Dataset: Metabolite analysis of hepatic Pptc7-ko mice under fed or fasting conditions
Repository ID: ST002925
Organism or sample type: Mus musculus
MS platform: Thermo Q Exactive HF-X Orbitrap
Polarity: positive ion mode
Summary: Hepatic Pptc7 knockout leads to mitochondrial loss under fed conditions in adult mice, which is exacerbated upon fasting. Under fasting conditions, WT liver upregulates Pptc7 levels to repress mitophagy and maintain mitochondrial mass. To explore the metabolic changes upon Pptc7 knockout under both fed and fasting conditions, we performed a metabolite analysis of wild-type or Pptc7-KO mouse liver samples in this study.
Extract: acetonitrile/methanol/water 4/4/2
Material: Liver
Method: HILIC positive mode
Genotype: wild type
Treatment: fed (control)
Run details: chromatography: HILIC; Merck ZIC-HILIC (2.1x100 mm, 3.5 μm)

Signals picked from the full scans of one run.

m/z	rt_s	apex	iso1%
446.3991	355	2.6e5	38
776.5571	355	2.2e5	-
102.0918	356	7.4e5	-
148.0604	360	6.9e5	-
748.5274	360	5.9e5	46
360.3471	368	7.6e5	-
725.5316	369	3.1e5	35
174.1852	370	2.7e6	11
104.1074	370	1.6e6	-
206.0456	373	2.5e5	-
104.1074	374	1.8e6	-
79.9903	374	1.2e6	-
184.0638	375	7.0e5	-
194.1539	376	6.0e5	-
433.2413	376	2.5e5	-
346.3314	376	7.3e5	27
813.5220	376	5.6e5	-
724.5281	377	6.8e5	-
482.4052	380	3.9e5	-
815.5390	380	3.6e5	-
570.4575	380	3.2e5	-
681.4835	381	1.2e6	28
812.5190	381	1.1e6	-
666.4632	381	5.1e5	-
230.1399	382	3.1e5	-
810.5038	382	2.9e5	-
468.3894	382	2.6e5	-
448.4147	382	2.4e5	-
171.1491	383	9.3e5	-
526.4313	383	3.9e5	-
446.2535	383	3.4e5	41
167.1291	383	2.9e5	-
788.5183	385	1.5e6	51
814.5349	385	7.5e5	-
432.3835	385	3.4e5	37
345.2204	386	8.2e5	22
123.9409	386	1.3e6	-
259.1037	386	2.9e5	-
138.1026	389	5.2e5	-
804.4885	390	2.2e5	-
144.0768	390	2.6e5	-
188.1645	391	4.8e5	-
680.4801	392	2.5e6	-
623.5033	392	1.1e6	48
218.1387	392	1.1e6	13
802.4778	392	9.6e5	50
177.1386	392	7.4e5	-
784.4895	392	5.9e5	62
284.0988	392	5.1e5	-
809.4902	392	4.7e5	-
512.5039	392	2.8e5	-
893.4643	392	2.4e5	-
608.3944	392	2.2e5	-
625.5180	392	2.2e5	-
824.4620	392	2.1e5	62
213.1597	392	2.1e5	-
795.5701	393	2.4e5	-
104.1074	394	2.0e6	-
808.4868	397	9.0e5	-
778.4778	397	3.3e5	33
761.4929	397	3.0e5	-
738.5068	397	2.7e6	44
362.3263	399	5.8e5	25
100.0510	399	3.6e5	-
599.5034	400	5.5e5	37
162.1488	400	3.7e5	-
750.5203	400	3.3e5	-
343.2952	400	2.4e5	-
708.5117	400	1.5e6	50
760.4905	400	5.7e5	-
460.2690	400	4.7e5	-
736.4898	400	3.9e5	44
727.4657	400	3.2e5	24
123.0555	402	1.4e6	-
434.3993	402	2.4e5	-
205.9438	402	2.9e5	-
180.0325	404	3.0e5	-
104.1074	405	2.0e6	-
111.0920	405	1.1e6	-
212.0951	406	1.0e6	-
277.9220	406	2.8e5	-
446.3747	406	2.3e5	-
189.9699	406	2.2e5	-
302.3052	407	1.1e6	21
234.0770	407	3.9e5	-
360.3622	407	2.8e5	-
603.5342	407	2.1e5	-
290.2688	407	2.3e6	16
104.1074	407	2.1e6	-
715.5102	407	6.6e5	-
374.3628	407	2.6e5	-
714.5067	410	1.5e6	-
327.3004	410	4.5e5	-
270.3155	410	3.4e5	-
575.5036	411	5.5e5	32
113.1076	411	2.8e5	-
332.3310	412	2.4e6	26
701.4096	412	1.6e6	-
432.2743	412	1.6e6	26
136.9402	412	7.6e5	-
